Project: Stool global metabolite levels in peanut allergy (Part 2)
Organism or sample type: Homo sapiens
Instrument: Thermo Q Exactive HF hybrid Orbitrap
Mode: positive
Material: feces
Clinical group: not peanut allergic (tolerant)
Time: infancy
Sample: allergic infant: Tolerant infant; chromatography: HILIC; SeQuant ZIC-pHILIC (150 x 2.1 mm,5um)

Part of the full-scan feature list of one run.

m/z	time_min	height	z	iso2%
231.171	9.68	1.6e5	-	-
135.102	9.71	5.6e5	-	-
245.160	9.71	4.6e5	1	-
272.135	9.71	3.7e5	-	-
214.071	9.71	3.6e5	-	-
164.092	9.71	3.5e5	-	-
272.133	9.71	3.2e5	-	-
144.983	9.71	3.0e5	-	-
252.089	9.71	1.9e5	-	-
236.112	9.71	1.8e5	-	-
247.127	9.71	1.7e5	-	-
114.092	9.73	8.4e5	-	-
245.162	9.73	4.4e5	1	-
144.066	9.73	3.6e5	-	-
198.088	9.73	3.4e5	-	-
171.113	9.73	2.9e5	-	-
277.091	9.73	2.9e5	-	-
130.051	9.73	1.3e5	-	-
146.082	9.75	5.1e5	-	-
198.087	9.75	3.8e5	-	-
245.114	9.75	2.8e5	-	-
161.092	9.75	2.4e5	-	-
294.180	9.75	1.9e5	-	-
214.091	9.75	1.8e5	-	-
180.069	9.75	1.8e5	-	-
236.114	9.75	1.6e5	-	-
96.045	9.75	1.3e5	-	-
146.083	9.77	7.1e5	-	-
288.204	9.77	6.1e5	1	-
149.056	9.77	5.1e5	-	-
139.018	9.77	2.8e5	-	-
88.076	9.77	2.5e5	-	-
346.207	9.77	1.7e5	-	-
169.097	9.77	1.6e5	-	-
252.091	9.77	1.5e5	-	-
126.056	9.77	1.5e5	-	-
304.148	9.77	1.4e5	-	-
155.045	9.77	1.3e5	-	-
245.112	9.80	3.7e5	-	-
168.066	9.80	3.0e5	-	-
334.184	9.80	2.1e5	-	-
293.078	9.80	2.0e5	-	-
349.109	9.80	2.0e5	-	-
345.131	9.80	1.6e5	-	-
254.118	9.80	1.6e5	-	-
205.049	9.80	1.3e5	-	-
152.128	9.83	5.6e5	-	-
465.172	9.83	2.9e5	-	-
334.187	9.83	2.2e5	-	-
163.133	9.83	2.2e5	-	-
264.106	9.83	1.9e5	-	-
389.241	9.83	1.9e5	-	-
245.082	9.83	1.7e5	-	-
242.112	9.83	1.7e5	-	-
150.059	9.83	1.6e5	-	-
243.144	9.83	1.4e5	-	-
234.076	9.83	1.4e5	-	-
140.071	9.83	1.4e5	-	-
240.085	9.83	1.3e5	-	-
288.202	9.85	5.8e5	-	-
317.217	9.85	4.6e5	-	-
379.169	9.85	4.3e5	1	-
89.108	9.85	3.5e5	-	-
223.100	9.85	3.2e5	1	-
290.136	9.85	2.0e5	-	-
344.154	9.85	2.0e5	-	-
227.103	9.85	1.7e5	-	-
374.238	9.85	1.6e5	-	-
304.151	9.85	1.5e5	-	-
199.082	9.87	6.1e5	-	-
293.081	9.87	3.1e5	-	-
253.117	9.87	3.1e5	-	-
345.127	9.87	2.5e5	-	-
148.042	9.90	7.1e5	-	-
401.151	9.90	5.5e5	1	-
253.114	9.90	4.9e5	-	-
316.099	9.90	4.3e5	-	-
317.220	9.90	3.5e5	-	-
143.045	9.90	3.1e5	-	-
291.117	9.90	2.8e5	-	-
199.083	9.93	5.9e5	-	-
401.155	9.93	4.8e5	1	-
139.018	9.93	4.5e5	-	-
203.102	9.93	4.5e5	-	-
145.875	9.93	3.2e5	-	-
171.149	9.93	2.9e5	-	-
146.361	9.93	2.5e5	-	-
107.883	9.93	2.2e5	-	-
86.366	9.93	1.4e5	-	-
375.225	9.93	1.4e5	-	-
146.098	9.95	8.9e5	-	-
146.139	9.95	6.3e5	-	-
146.537	9.95	6.0e5	-	-
145.731	9.95	5.8e5	-	-
146.506	9.95	5.1e5	-	-
146.156	9.95	4.5e5	-	-
146.145	9.95	4.3e5	-	-
145.568	9.95	4.2e5	-	-
146.670	9.95	4.0e5	-	-
146.080	9.95	3.6e5	-	-
